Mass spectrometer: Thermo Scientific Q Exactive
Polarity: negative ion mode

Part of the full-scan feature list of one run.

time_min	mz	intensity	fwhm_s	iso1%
2.47	771.572	7.1e4	8	-
2.47	968.222	6.6e4	6	98
2.47	121.014	6.6e4	28	-
2.47	391.288	5.8e4	8	-
2.47	335.902	5.1e4	9	-
2.47	371.077	4.4e4	4	-
2.47	120.056	4.1e4	14	-
2.47	851.770	3.9e4	6	-
2.48	76.970	3.9e5	22	-
2.48	74.990	1.3e5	3	-
2.48	820.185	1.1e5	7	64
2.48	894.204	9.3e4	7	86
2.48	711.447	6.9e4	7	-
2.48	221.986	6.4e4	11	-
2.48	711.288	6.2e4	8	-
2.48	173.081	5.9e4	6	-
2.48	529.074	5.2e4	7	-
2.48	337.236	4.7e4	5	-
2.48	150.019	4.5e4	12	-
2.48	775.594	4.1e4	6	-
2.49	82.954	2.4e5	6	-
2.49	301.238	5.8e4	5	-
2.49	166.051	4.4e4	15	-
2.49	190.051	4.4e4	3	-
2.49	357.937	4.2e4	10	-
2.49	123.056	3.9e4	51	-
2.50	351.220	3.9e5	5	16
2.50	511.472	3.8e5	5	34
2.50	253.217	2.0e5	5	-
2.50	171.102	1.4e5	7	-
2.50	746.167	1.3e5	7	69
2.50	501.431	1.1e5	7	40
2.50	151.040	7.8e4	14	-
2.50	177.996	7.3e4	6	-
2.50	138.056	7.1e4	11	-
2.50	823.738	6.5e4	6	81
2.50	669.530	6.2e4	7	-
2.50	187.097	6.0e4	6	-
2.50	393.241	5.9e4	7	-
2.50	200.986	5.7e4	6	-
2.50	258.239	5.6e4	4	-
2.50	136.040	5.4e4	55	-
2.50	743.192	5.0e4	7	-
2.50	673.149	5.0e4	6	-
2.50	529.855	4.2e4	5	-
2.50	875.536	4.2e4	3	-
2.50	99.926	3.9e4	26	-
2.51	182.046	3.2e5	11	-
2.51	600.492	1.5e5	8	26
2.51	431.139	1.1e5	8	-
2.51	774.591	1.1e5	8	-
2.51	891.529	7.5e4	5	48
2.51	532.471	7.1e4	7	-
2.51	191.107	6.9e4	24	-
2.51	157.087	6.8e4	53	-
2.51	235.181	6.7e4	17	-
2.51	772.575	6.4e4	4	-
2.51	769.556	6.3e4	7	-
2.51	533.420	6.2e4	8	-
2.51	209.129	5.8e4	6	-
2.51	309.170	4.9e4	7	-
2.51	141.067	4.5e4	24	-
2.51	527.446	4.5e4	7	-
2.51	622.476	3.8e4	6	-
2.52	145.050	5.8e4	3	-
2.52	393.267	4.7e4	3	-
2.53	615.447	7.7e4	7	47
2.53	254.030	7.2e4	5	-
2.53	822.165	5.3e4	7	77
2.53	107.050	3.9e4	5	-
2.54	473.399	3.5e5	9	35
2.54	599.488	3.4e5	8	-
2.54	655.551	2.9e5	9	43
2.54	697.291	2.1e5	6	-
2.54	301.217	1.8e5	9	18
2.54	672.148	1.1e5	6	-
2.54	459.326	7.2e4	5	-
2.54	163.040	7.2e4	6	-
2.54	446.084	6.8e4	9	-
2.54	621.473	5.9e4	8	-
2.54	655.421	5.2e4	5	-
2.54	236.078	4.9e4	5	-
2.54	585.430	4.8e4	5	-
2.54	669.174	4.8e4	7	-
2.54	613.504	4.0e4	6	-
2.54	817.212	3.8e4	4	-
2.55	255.105	2.7e5	3	-
2.55	585.328	1.7e5	6	33
2.55	132.045	1.0e5	20	-
2.55	698.285	9.8e4	7	38
2.55	432.085	9.2e4	6	-
2.55	598.130	8.1e4	6	48
2.55	729.588	7.7e4	6	-
2.55	587.416	7.4e4	6	-
2.55	571.457	6.5e4	7	-
2.55	277.181	6.3e4	4	-
2.55	239.023	5.5e4	7	-
2.55	163.061	5.4e4	7	-
2.55	444.248	5.3e4	8	-
2.55	313.238	5.3e4	3	-
